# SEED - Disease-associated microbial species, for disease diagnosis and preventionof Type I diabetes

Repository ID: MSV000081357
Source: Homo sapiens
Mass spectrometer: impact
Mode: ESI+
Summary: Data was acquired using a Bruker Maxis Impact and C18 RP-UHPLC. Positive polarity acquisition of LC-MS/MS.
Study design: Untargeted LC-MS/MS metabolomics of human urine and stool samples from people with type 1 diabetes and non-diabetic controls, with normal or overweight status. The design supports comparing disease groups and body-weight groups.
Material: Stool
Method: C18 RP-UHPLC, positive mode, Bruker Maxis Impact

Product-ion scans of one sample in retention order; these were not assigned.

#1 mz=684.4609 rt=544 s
BEGIN PEAKS
* 684.4639	999
* 680.9498	245
* 681.4523	150
* 681.9535	56
* 661.4620	55
* 682.5095	29
* 680.4559	27
* 682.4556	20
* 117.0932	18
* 115.0774	17
* 661.9583	17
* 389.2483	15
* 682.4033	15
* 662.4484	15
* 681.5779	14
* 158.9671	13
* 505.3434	13
* 87.0463	13
END PEAKS

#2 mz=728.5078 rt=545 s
BEGIN PEAKS
* 728.5080	999
* 725.8429	326
* 725.5059	279
* 726.1752	206
* 726.5102	117
* 724.9793	83
* 726.8423	44
* 725.9813	22
* 447.3021	11
* 724.4819	10
END PEAKS

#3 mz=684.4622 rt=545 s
BEGIN PEAKS
* 684.4630	999
* 680.9513	184
* 681.4537	128
* 661.9597	42
* 681.9496	37
* 661.4625	29
* 682.4547	28
* 87.0448	23
* 680.4457	19
* 447.3073	15
* 681.5666	14
* 662.4668	13
* 681.3785	13
* 175.1349	12
* 389.2584	12
* 621.4229	10
* 226.9522	9
* 367.1486	9
END PEAKS

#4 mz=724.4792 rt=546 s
BEGIN PEAKS
* 724.4761	999
* 505.3393	172
* 389.2558	132
* 175.1365	127
* 117.0927	123
* 447.2999	121
* 563.3833	116
* 593.3386	113
* 621.4237	100
* 621.3305	87
* 679.4657	85
* 721.4823	77
* 233.1766	62
* 313.2044	57
* 721.9943	55
* 467.3178	51
* 554.3770	50
* 157.1064	47
END PEAKS

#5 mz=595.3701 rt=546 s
BEGIN PEAKS
* 595.3685	999
* 233.0810	135
* 592.3981	51
* 592.9023	30
* 234.0844	23
* 593.3926	21
* 535.3522	21
* 252.8785	20
* 593.5155	19
* 184.8895	18
* 226.9545	17
* 592.4940	11
* 158.9667	9
* 320.8717	7
* 429.2918	6
* 109.1080	6
* 184.0776	6
END PEAKS

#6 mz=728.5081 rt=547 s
BEGIN PEAKS
* 728.5079	999
* 725.8413	129
* 725.5073	112
* 726.1772	90
* 726.5127	49
* 724.9769	27
* 726.8447	18
* 447.2984	10
* 389.2575	9
* 505.3404	8
* 117.0930	8
* 725.9869	8
* 175.1365	7
* 563.3808	6
* 621.4252	6
* 233.1786	5
* 186.1262	5
END PEAKS

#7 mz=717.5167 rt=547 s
BEGIN PEAKS
* 447.2991	999
* 117.0926	980
* 389.2549	854
* 505.3404	797
* 563.3819	589
* 175.1356	528
* 679.4673	438
* 684.4667	433
* 714.5398	427
* 621.4247	404
* 715.5421	392
* 186.1264	348
* 313.2055	329
* 99.0813	325
* 684.9647	317
* 680.9536	302
* 233.1791	300
* 680.4540	293
END PEAKS

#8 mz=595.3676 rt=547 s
BEGIN PEAKS
* 595.3670	999
* 233.0807	153
* 592.3978	126
* 592.8986	120
* 593.4030	74
* 184.8912	52
* 592.4709	50
* 593.5143	48
* 252.8812	44
* 234.0824	30
* 157.1250	30
* 536.3466	26
* 129.9909	24
* 535.3386	23
* 320.8699	22
* 158.9649	18
* 226.9649	17
END PEAKS

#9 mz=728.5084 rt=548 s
BEGIN PEAKS
* 728.5084	999
* 725.8429	87
* 725.5056	78
* 726.1766	57
* 726.5119	29
* 726.8447	12
* 724.9779	11
* 389.2576	9
* 447.2997	9
* 117.0925	9
* 505.3420	8
* 563.3860	8
* 175.1354	8
* 621.4274	7
* 679.4714	6
* 186.1270	5
END PEAKS

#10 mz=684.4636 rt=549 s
BEGIN PEAKS
* 684.4638	999
* 680.9507	167
* 681.4543	125
* 681.9520	37
* 661.4628	36
* 662.4691	19
* 682.5164	16
* 661.9648	16
* 682.4727	15
* 87.0462	12
* 682.9590	12
* 679.4650	10
* 621.4268	9
* 157.1225	8
* 365.1391	8
* 505.3428	8
* 475.2889	8
* 632.4353	8
END PEAKS

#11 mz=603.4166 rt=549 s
BEGIN PEAKS
* 603.4167	999
* 601.4238	116
* 226.9579	52
* 600.4149	26
* 600.5090	25
* 600.5904	24
* 582.8990	21
* 601.3317	20
* 570.3826	19
* 158.9656	18
* 200.9532	17
* 601.2144	17
* 601.8859	16
END PEAKS

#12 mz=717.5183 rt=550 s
BEGIN PEAKS
* 117.0926	999
* 447.2984	940
* 389.2565	776
* 505.3412	716
* 175.1354	647
* 563.3824	628
* 621.4238	548
* 679.4705	490
* 157.1060	374
* 331.2141	337
* 233.1770	320
* 313.2040	320
* 186.1270	290
* 448.3015	277
* 371.2487	260
* 680.4675	241
* 115.0771	237
* 99.0815	218
END PEAKS

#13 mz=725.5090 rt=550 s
BEGIN PEAKS
* 725.5068	999
* 447.2975	244
* 505.3406	213
* 389.2564	184
* 563.3834	173
* 117.0934	161
* 621.4276	149
* 175.1350	140
* 186.1268	131
* 679.4694	115
* 157.1059	111
* 233.1776	98
* 723.3995	86
* 680.4725	69
* 331.2143	64
* 506.3426	61
* 313.2041	57
* 622.4335	50
END PEAKS

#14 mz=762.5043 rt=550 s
BEGIN PEAKS
* 728.5084	999
* 729.0096	736
* 729.5123	400
* 730.0125	147
* 226.9554	36
* 730.5153	35
END PEAKS

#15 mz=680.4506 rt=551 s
BEGIN PEAKS
* 680.4484	999
* 365.1404	416
* 337.1079	215
* 677.4637	106
* 677.5337	93
* 366.1429	84
* 677.9684	78
* 538.5299	63
* 678.4824	61
* 678.4316	59
* 678.5889	53
* 338.1122	48
* 188.1047	43
* 661.9631	37
* 678.5482	34
* 166.0893	30
* 271.1521	29
* 678.6349	29
END PEAKS

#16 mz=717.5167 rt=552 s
BEGIN PEAKS
* 447.2986	999
* 389.2557	798
* 175.1353	774
* 505.3405	728
* 117.0924	679
* 563.3831	645
* 679.4705	505
* 621.4280	429
* 233.1779	395
* 313.2031	372
* 186.1271	355
* 331.2127	294
* 157.1068	287
* 506.3441	251
* 448.3022	245
* 99.0803	237
* 680.4604	236
* 467.3136	216
END PEAKS

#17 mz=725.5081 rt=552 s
BEGIN PEAKS
* 725.5084	999
* 447.2985	127
* 505.3406	120
* 389.2558	105
* 117.0921	105
* 175.1356	101
* 621.4273	99
* 679.4683	89
* 563.3848	88
* 186.1274	79
* 157.1069	71
* 233.1777	47
* 215.1490	44
* 622.4312	43
* 313.2026	38
* 331.2137	38
* 564.3843	38
* 371.2449	36
END PEAKS

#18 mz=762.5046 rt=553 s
BEGIN PEAKS
* 728.5076	999
* 729.0098	774
* 729.5134	418
* 730.0079	118
* 337.1100	118
* 727.5048	98
* 759.5748	68
* 226.9549	61
* 727.9990	56
* 730.5151	49
* 759.5345	48
* 758.5408	34
* 760.5684	32
* 728.9061	31
END PEAKS

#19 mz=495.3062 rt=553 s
BEGIN PEAKS
* 495.3062	999
* 158.9663	17
* 226.9547	12
* 242.2878	11
* 493.3323	9
* 270.3231	6
* 493.6699	6
* 184.8930	5
END PEAKS

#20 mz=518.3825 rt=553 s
BEGIN PEAKS
* 361.1977	999
* 417.2615	551
* 473.3242	281
* 362.2018	251
* 305.1339	222
* 418.2644	184
* 474.3287	110
* 249.0690	41
* 306.1376	38
* 451.3846	35
END PEAKS

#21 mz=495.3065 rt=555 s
BEGIN PEAKS
* 495.3069	999
* 144.1405	65
* 90.9785	32
* 200.2021	32
* 158.9661	29
* 226.9544	25
* 270.3174	19
* 242.2863	19
* 184.8898	18
* 493.3317	16
* 186.1538	15
* 493.3788	11
* 492.4678	8
* 185.8915	8
* 493.6747	7
END PEAKS

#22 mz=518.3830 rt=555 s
BEGIN PEAKS
* 361.1977	999
* 417.2620	587
* 305.1339	266
* 473.3242	225
* 362.2008	202
* 418.2623	189
* 474.3254	100
* 261.1496	66
* 306.1434	51
* 516.3649	45
END PEAKS

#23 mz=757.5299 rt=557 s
BEGIN PEAKS
* 757.5297	999
* 754.5101	24
* 728.5074	16
* 117.0920	14
* 505.3365	13
* 621.4295	10
* 563.3856	9
* 186.1278	9
* 755.5368	9
* 389.2547	9
* 755.5663	9
* 447.2979	8
* 233.1781	8
* 175.1356	8
* 679.4673	8
* 753.9919	8
* 737.5115	6
* 313.2032	5
END PEAKS

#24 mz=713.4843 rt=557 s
BEGIN PEAKS
* 713.4847	999
* 690.4828	36
* 117.0921	33
* 690.9834	25
* 447.2997	23
* 505.3405	22
* 710.4748	22
* 409.2709	21
* 175.1348	20
* 711.4940	20
* 87.0447	19
* 157.1251	19
* 438.2946	18
* 709.9668	18
* 563.3774	18
* 115.0754	17
* 467.3168	17
* 711.5515	16
END PEAKS

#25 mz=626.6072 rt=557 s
BEGIN PEAKS
* 626.6060	999
* 623.0401	555
* 624.0406	242
* 319.3146	140
* 321.3293	117
* 541.0164	81
* 226.9541	56
* 306.2860	54
* 624.4384	51
* 625.0461	45
* 320.3168	38
* 623.4357	36
* 308.3005	34
* 322.3337	31
* 478.9970	29
* 622.0364	27
* 478.0041	26
* 309.2997	24
END PEAKS

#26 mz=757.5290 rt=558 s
BEGIN PEAKS
* 757.5291	999
* 505.3410	10
* 117.0926	10
* 175.1363	10
* 447.2991	9
* 563.3852	8
* 389.2553	8
* 186.1259	7
* 621.4266	7
* 233.1793	6
* 331.2112	6
* 679.4655	6
END PEAKS

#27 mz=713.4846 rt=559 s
BEGIN PEAKS
* 713.4847	999
* 690.4808	36
* 709.9699	21
* 117.0929	19
* 447.2997	17
* 690.9860	16
* 621.4352	16
* 710.4813	16
* 711.5340	15
* 496.3368	15
* 414.3023	15
* 563.3796	15
* 175.1346	14
* 691.4823	14
* 438.2937	14
* 679.4796	13
* 467.3207	13
* 389.2592	13
END PEAKS

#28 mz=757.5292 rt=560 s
BEGIN PEAKS
* 757.5291	999
* 447.2976	11
* 389.2567	11
* 117.0921	9
* 505.3383	9
* 621.4222	8
* 563.3806	8
* 175.1351	7
* 737.5118	6
* 186.1275	6
* 679.4707	6
* 157.1072	5
END PEAKS

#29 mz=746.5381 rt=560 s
BEGIN PEAKS
* 725.8400	999
* 725.5096	913
* 447.2987	765
* 117.0921	744
* 726.1758	682
* 505.3398	656
* 389.2552	601
* 175.1349	517
* 563.3827	504
* 621.4260	446
* 679.4690	369
* 331.2147	343
* 713.4850	332
* 737.5159	319
* 726.5114	303
* 186.1279	300
* 713.9832	290
* 233.1782	281
END PEAKS

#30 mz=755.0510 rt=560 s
BEGIN PEAKS
* 447.2990	999
* 505.3402	758
* 117.0925	746
* 563.3835	700
* 389.2550	677
* 621.4243	607
* 679.4713	587
* 175.1354	578
* 186.1265	561
* 737.5086	531
* 753.4980	523
* 233.1782	509
* 157.1060	437
* 331.2151	354
* 313.2029	289
* 506.3448	273
* 215.1486	265
* 622.4294	246
END PEAKS

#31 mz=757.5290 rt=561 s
BEGIN PEAKS
* 757.5295	999
* 447.2995	10
* 505.3412	9
* 563.3853	9
* 389.2554	8
* 117.0926	7
* 621.4254	7
* 679.4689	7
* 175.1352	6
* 186.1266	5
END PEAKS

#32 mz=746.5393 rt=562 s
BEGIN PEAKS
* 447.2979	999
* 117.0928	901
* 389.2550	825
* 505.3424	811
* 563.3837	714
* 725.8425	708
* 725.5082	699
* 175.1351	641
* 621.4257	606
* 679.4708	531
* 726.1754	508
* 737.5109	472
* 233.1788	381
* 331.2140	349
* 157.1054	336
* 313.2019	330
* 186.1256	272
* 564.3871	263
END PEAKS

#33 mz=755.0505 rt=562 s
BEGIN PEAKS
* 447.2992	999
* 389.2563	927
* 505.3417	857
* 117.0927	730
* 563.3848	730
* 175.1357	640
* 621.4285	621
* 679.4680	566
* 737.5105	535
* 186.1270	469
* 233.1771	390
* 157.1241	379
* 157.1068	337
* 331.2148	308
* 622.4301	305
* 313.2047	289
* 215.1485	274
* 564.3846	248
END PEAKS

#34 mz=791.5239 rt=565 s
BEGIN PEAKS
* 757.5281	999
* 758.0312	891
* 758.5330	470
* 759.0339	146
* 756.5245	81
* 757.0273	48
* 759.5383	41
* 788.0590	33
END PEAKS

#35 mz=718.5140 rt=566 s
BEGIN PEAKS
* 447.2990	999
* 496.3361	979
* 525.3580	976
* 467.3151	917
* 380.2528	875
* 438.2929	741
* 389.2543	693
* 409.2734	680
* 226.9549	671
* 117.0920	598
* 351.2333	568
* 496.8366	565
* 467.8171	527
* 438.7967	521
* 505.3385	512
* 525.8570	456
* 186.1280	440
* 554.3777	423
END PEAKS

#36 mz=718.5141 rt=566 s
BEGIN PEAKS
* 409.2756	999
* 467.3151	879
* 496.3395	845
* 438.2935	803
* 389.2584	739
* 380.2529	700
* 467.8167	608
* 447.2970	597
* 525.3588	530
* 554.3795	513
* 117.0922	490
* 438.8002	489
* 175.1355	412
* 186.1279	412
* 679.4672	411
* 409.7793	407
* 715.5393	349
* 583.4020	337
END PEAKS

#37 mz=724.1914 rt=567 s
BEGIN PEAKS
* 720.9929	999
* 720.4915	585
* 721.4985	534
* 721.9965	182
* 722.4980	118
* 438.2924	110
* 409.2730	105
* 467.3163	83
* 447.2979	77
* 554.3779	74
* 621.4280	69
* 525.3588	68
* 389.2601	58
* 438.7953	55
* 467.8179	54
* 679.4746	54
* 409.7753	50
* 563.3809	50
END PEAKS

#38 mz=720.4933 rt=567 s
BEGIN PEAKS
* 720.4917	999
* 438.2932	288
* 467.3163	261
* 496.3382	244
* 525.3589	214
* 409.2727	204
* 380.2526	191
* 447.2986	157
* 554.3829	144
* 438.7961	128
* 389.2557	127
* 717.5576	118
* 505.3426	114
* 583.4022	114
* 467.8181	108
* 351.2266	107
* 409.7748	103
* 157.1055	101
END PEAKS

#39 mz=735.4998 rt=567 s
BEGIN PEAKS
* 735.4991	999
* 226.9556	140
* 732.5018	122
* 733.5179	86
* 117.0926	68
* 731.9863	60
* 733.5715	57
* 733.4667	49
* 87.0472	40
* 690.4730	37
* 157.1230	37
* 158.9638	36
* 175.1340	32
* 265.9662	31
* 166.1321	30
* 732.1652	29
* 598.4305	27
* 732.9464	25
END PEAKS

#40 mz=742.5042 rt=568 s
BEGIN PEAKS
* 742.5064	999
* 725.5059	38
* 719.5056	30
* 739.5737	23
* 505.3358	20
* 725.8445	18
* 389.2565	18
* 87.0443	16
* 117.0916	14
* 740.5410	14
* 737.5192	14
* 679.4672	13
* 740.5876	13
* 739.5114	12
* 720.0022	12
* 99.0821	11
* 621.4351	11
* 175.1351	11
END PEAKS

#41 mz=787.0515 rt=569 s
BEGIN PEAKS
* 787.0522	999
* 757.5298	62
* 758.0316	23
* 785.5381	19
* 783.6065	16
* 389.2574	13
* 117.0917	12
* 784.6026	12
* 505.3473	11
* 717.5116	10
* 737.5087	10
* 758.5347	10
* 757.0233	10
* 784.5254	10
* 226.9568	9
* 756.5076	9
* 621.4336	9
* 447.2963	8
END PEAKS

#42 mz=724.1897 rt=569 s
BEGIN PEAKS
* 720.9943	999
* 721.4971	704
* 720.4924	559
* 447.2996	233
* 505.3441	222
* 679.4694	209
* 496.3344	202
* 467.3141	198
* 525.3560	195
* 438.2943	193
* 721.9938	180
* 409.2717	179
* 389.2556	163
* 117.0935	138
* 186.1288	130
* 380.2507	127
* 563.3855	127
* 438.7931	121
END PEAKS

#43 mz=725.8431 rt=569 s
BEGIN PEAKS
* 725.8424	999
* 409.2720	23
* 496.3363	23
* 438.2936	19
* 467.3163	19
* 554.3820	18
* 447.2971	17
* 679.4711	16
* 380.2524	16
* 621.4271	14
* 525.3599	13
* 563.3860	13
* 467.8161	11
* 583.4027	11
* 186.1264	11
* 389.2591	10
* 273.1917	10
* 351.2335	9
END PEAKS

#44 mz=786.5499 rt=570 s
BEGIN PEAKS
* 786.5513	999
* 447.3000	14
* 117.0925	13
* 757.5290	12
* 505.3375	10
* 389.2580	10
* 563.3874	10
* 621.4267	9
* 175.1347	9
* 186.1263	8
* 783.5996	8
* 679.4683	7
* 226.9549	7
* 233.1802	6
* 737.5150	6
* 758.0352	5
END PEAKS

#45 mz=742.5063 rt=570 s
BEGIN PEAKS
* 742.5060	999
* 725.5097	32
* 739.5737	26
* 719.5050	22
* 725.8352	22
* 720.0049	17
* 739.5135	16
* 200.1244	13
* 720.5084	12
* 740.5851	10
* 87.0456	10
* 117.0906	10
* 226.9540	10
* 447.2988	8
* 679.4659	7
* 563.3889	7
* 417.2511	7
* 389.2568	7
END PEAKS

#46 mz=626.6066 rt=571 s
BEGIN PEAKS
* 626.6085	999
* 623.0396	745
* 624.0399	294
* 319.3141	146
* 541.0155	106
* 321.3302	92
* 226.9540	69
* 623.4102	58
* 308.3029	54
* 216.9280	54
* 478.9949	45
* 559.0287	42
* 158.9674	42
* 625.0907	36
* 624.4438	36
* 623.4716	35
* 624.4130	33
* 622.0298	27
END PEAKS

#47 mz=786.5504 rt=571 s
BEGIN PEAKS
* 786.5502	999
* 563.3831	12
* 505.3421	11
* 447.2991	11
* 117.0922	10
* 621.4216	10
* 389.2562	9
* 679.4694	8
* 175.1343	7
* 737.5095	6
* 186.1269	6
END PEAKS

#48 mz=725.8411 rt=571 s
BEGIN PEAKS
* 725.8416	999
* 438.2954	27
* 467.3158	20
* 389.2555	19
* 679.4739	18
* 525.3563	16
* 447.2990	16
* 496.3360	16
* 505.3430	16
* 563.3781	13
* 621.4230	13
* 409.2721	12
* 380.2528	12
* 496.8353	12
* 467.8170	11
* 409.7745	11
* 438.7935	10
* 525.8583	9
END PEAKS

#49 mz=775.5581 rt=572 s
BEGIN PEAKS
* 447.3000	999
* 389.2568	894
* 117.0925	786
* 563.3865	702
* 505.3416	702
* 742.5045	684
* 175.1357	684
* 621.4245	661
* 743.0038	605
* 679.4670	565
* 233.1787	564
* 737.5096	510
* 186.1264	410
* 743.5101	362
* 157.1222	287
* 157.1075	280
* 226.9541	259
* 331.2179	254
END PEAKS

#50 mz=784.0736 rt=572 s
BEGIN PEAKS
* 505.3424	999
* 117.0930	875
* 447.2973	833
* 621.4286	733
* 563.3861	715
* 389.2561	690
* 679.4697	679
* 186.1259	537
* 175.1357	503
* 737.5130	484
* 313.2030	408
* 233.1776	387
* 331.2130	380
* 725.8418	372
* 157.1248	347
* 564.3867	345
* 157.1053	339
* 506.3420	267
END PEAKS

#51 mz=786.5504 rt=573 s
BEGIN PEAKS
* 786.5505	999
* 447.2979	12
* 505.3407	11
* 389.2560	10
* 563.3828	9
* 621.4265	9
* 117.0930	8
* 679.4686	7
* 737.5120	7
* 175.1355	6
END PEAKS

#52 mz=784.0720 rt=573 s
BEGIN PEAKS
* 563.3848	999
* 447.2978	989
* 389.2563	969
* 505.3394	913
* 621.4256	880
* 117.0922	801
* 679.4673	779
* 175.1355	643
* 186.1269	634
* 737.5103	624
* 233.1772	440
* 157.1066	392
* 448.3028	338
* 564.3857	328
* 506.3428	323
* 313.2032	307
* 157.1222	294
* 622.4291	283
END PEAKS

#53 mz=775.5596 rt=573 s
BEGIN PEAKS
* 447.2982	999
* 563.3829	872
* 389.2565	795
* 117.0928	766
* 505.3399	760
* 175.1355	711
* 621.4292	679
* 679.4678	585
* 737.5103	459
* 233.1791	360
* 157.1223	329
* 313.2037	318
* 331.2136	312
* 157.1074	296
* 186.1266	262
* 680.4695	241
* 564.3870	234
* 448.3016	228
END PEAKS

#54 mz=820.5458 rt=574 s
BEGIN PEAKS
* 786.5511	999
* 787.0529	933
* 787.5535	510
* 788.0569	195
* 788.5576	45
END PEAKS

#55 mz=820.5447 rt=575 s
BEGIN PEAKS
* 786.5513	999
* 787.0533	819
* 787.5541	481
* 788.0553	183
* 788.5560	41
END PEAKS

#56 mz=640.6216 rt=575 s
BEGIN PEAKS
* 640.6218	999
* 335.3459	117
* 637.5417	91
* 333.3308	86
* 637.4545	55
* 638.5479	53
* 638.6075	49
* 638.4486	33
* 158.9673	28
* 226.9545	27
* 361.2382	26
* 334.3346	26
* 308.2992	26
* 637.9393	24
* 306.2826	23
* 320.2987	21
* 637.6945	21
* 200.9497	18
END PEAKS

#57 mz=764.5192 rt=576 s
BEGIN PEAKS
* 764.5205	999
* 226.9563	85
* 117.0920	84
* 175.1373	74
* 87.0456	60
* 115.0760	44
* 233.1794	38
* 108.0878	38
* 158.9660	35
* 99.0826	31
* 216.9298	29
* 137.1090	29
* 157.1236	28
* 717.5044	26
* 745.1879	25
* 761.5807	24
* 745.5118	21
* 563.3872	19
END PEAKS

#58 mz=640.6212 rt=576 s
BEGIN PEAKS
* 640.6223	999
* 333.3321	104
* 335.3467	104
* 637.5366	77
* 637.4388	61
* 226.9552	47
* 306.2824	40
* 638.4453	38
* 638.5551	38
* 637.1934	37
* 158.9673	36
* 334.3396	34
* 308.3008	34
* 637.9453	29
* 638.6120	28
* 265.9706	23
* 336.3538	22
* 311.2932	22
END PEAKS

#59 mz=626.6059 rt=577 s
BEGIN PEAKS
* 626.6064	999
* 623.0386	844
* 624.0419	460
* 541.0137	156
* 319.3174	151
* 321.3310	137
* 226.9557	125
* 308.2986	88
* 625.0436	71
* 622.0416	63
* 158.9662	57
* 559.0264	54
* 306.2859	49
* 623.4072	46
* 216.9258	44
* 320.3178	42
* 477.9948	39
* 624.4346	39
END PEAKS

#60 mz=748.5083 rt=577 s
BEGIN PEAKS
* 725.8420	999
* 725.5072	961
* 726.1770	693
* 745.1909	564
* 744.8561	500
* 726.5125	452
* 745.5249	434
* 745.8582	258
* 726.8451	171
* 226.9542	116
* 746.2015	106
* 746.5214	69
* 158.9655	61
* 101.0598	60
* 748.5164	56
* 746.4669	48
* 746.9971	44
* 726.0562	34
END PEAKS

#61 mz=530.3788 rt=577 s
BEGIN PEAKS
* 226.9566	999
* 158.9667	798
* 447.3004	522
* 90.9783	461
* 505.3481	354
* 389.2543	347
* 528.4570	283
* 129.9882	280
* 527.4169	250
END PEAKS

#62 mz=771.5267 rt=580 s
BEGIN PEAKS
* 771.5269	999
* 226.9553	83
* 505.3397	33
* 447.3014	29
* 389.2571	27
* 621.4235	27
* 725.5045	25
* 725.8400	22
* 362.9311	22
* 117.0932	21
* 175.1344	21
* 563.3895	20
* 748.5247	20
* 158.9656	19
* 679.4755	19
* 87.0462	18
* 769.4376	18
* 769.5225	15
END PEAKS

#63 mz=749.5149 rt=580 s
BEGIN PEAKS
* 749.5132	999
* 725.8422	950
* 725.5085	946
* 726.1743	703
* 726.5140	299
* 745.8547	231
* 746.1882	146
* 747.4222	143
* 747.9289	133
* 746.5284	108
* 726.8511	90
* 226.9529	64
* 678.6141	57
* 158.9676	50
* 216.9246	49
* 747.5125	48
* 101.0616	45
* 747.5570	41
END PEAKS

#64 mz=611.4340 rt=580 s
BEGIN PEAKS
* 611.4346	999
* 307.3149	190
* 308.3007	138
* 200.9547	116
* 310.3161	81
* 608.4186	54
* 565.5707	53
* 609.4091	53
* 226.9571	43
* 90.9788	42
* 309.3331	39
* 336.9403	31
* 424.3708	30
* 184.8912	30
* 357.2115	29
* 423.3716	29
* 282.2813	28
* 609.0916	28
END PEAKS

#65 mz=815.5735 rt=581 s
BEGIN PEAKS
* 815.5717	999
* 786.5487	57
* 787.0505	31
* 447.2953	17
* 117.0917	16
* 226.9543	12
* 389.2543	10
* 175.1360	10
* 505.3396	9
* 679.4714	9
* 737.5086	8
* 186.1273	7
* 621.4330	7
* 813.5589	6
* 812.5610	6
* 813.4826	6
* 208.0043	5
* 622.4283	5
END PEAKS

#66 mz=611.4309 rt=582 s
BEGIN PEAKS
* 611.4343	999
* 200.9567	157
* 307.3130	103
* 310.3140	73
* 308.2964	63
* 282.2871	61
* 608.1735	57
* 309.3293	45
* 158.9667	41
* 608.6613	34
* 608.4125	33
* 327.3401	32
* 226.9568	29
* 609.7582	29
* 609.4064	29
* 252.8864	24
* 608.5032	23
* 299.3089	22
END PEAKS

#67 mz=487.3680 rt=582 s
BEGIN PEAKS
* 487.3669	999
* 158.9674	101
* 226.9552	88
* 485.3552	68
* 184.8938	55
* 90.9773	54
* 216.9251	40
END PEAKS

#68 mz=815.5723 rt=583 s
BEGIN PEAKS
* 815.5728	999
* 447.2985	15
* 389.2543	13
* 563.3856	12
* 117.0935	11
* 186.1277	10
* 786.5513	10
* 505.3395	9
* 621.4235	8
* 175.1366	7
* 679.4688	7
* 157.1078	6
* 737.5148	6
* 157.1214	5
* 226.9538	5
END PEAKS

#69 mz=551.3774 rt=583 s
BEGIN PEAKS
* 551.3781	999
* 549.4897	20
* 331.2184	19
* 549.3789	16
* 505.3360	16
* 548.3737	14
END PEAKS

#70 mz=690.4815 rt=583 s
BEGIN PEAKS
* 690.4816	999
* 226.9546	104
* 216.9259	51
* 158.9669	45
* 687.5446	41
* 687.4625	29
* 688.5613	28
* 688.4721	22
* 661.4019	22
* 352.9057	19
* 90.9764	18
* 352.8060	18
* 362.9237	18
* 284.8221	17
* 673.4602	17
* 688.1115	15
* 414.3064	15
* 687.1447	14
END PEAKS

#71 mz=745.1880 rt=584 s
BEGIN PEAKS
* 745.1883	999
* 725.8432	473
* 725.5056	375
* 726.1751	332
* 726.5059	164
* 741.5848	119
* 742.5978	88
* 743.0076	79
* 226.9564	75
* 743.5170	58
* 726.8425	55
* 158.9656	52
* 265.9668	49
* 743.6066	44
* 742.4953	44
* 678.6034	43
* 200.9541	39
* 679.4684	37
END PEAKS

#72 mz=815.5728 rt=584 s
BEGIN PEAKS
* 815.5724	999
* 447.2988	11
* 563.3845	10
* 505.3413	10
* 389.2554	10
* 621.4257	9
* 679.4698	9
* 117.0926	8
* 737.5120	8
* 175.1353	6
* 795.5540	5
* 186.1266	5
END PEAKS

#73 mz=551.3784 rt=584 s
BEGIN PEAKS
* 551.3790	999
* 447.3017	16
* 158.9665	9
* 389.2670	8
* 313.2076	7
* 505.3447	7
* 90.9785	7
* 298.3478	6
* 549.5037	6
* 548.4004	6
* 226.9533	5
* 331.2168	5
END PEAKS

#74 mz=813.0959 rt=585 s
BEGIN PEAKS
* 447.2988	999
* 505.3412	895
* 621.4249	761
* 117.0927	720
* 389.2558	705
* 679.4694	685
* 175.1355	676
* 563.3814	638
* 737.5107	592
* 186.1264	535
* 795.5541	520
* 157.1057	391
* 233.1776	322
* 313.2036	317
* 215.1498	292
* 680.4722	288
* 331.2165	266
* 506.3451	242
END PEAKS
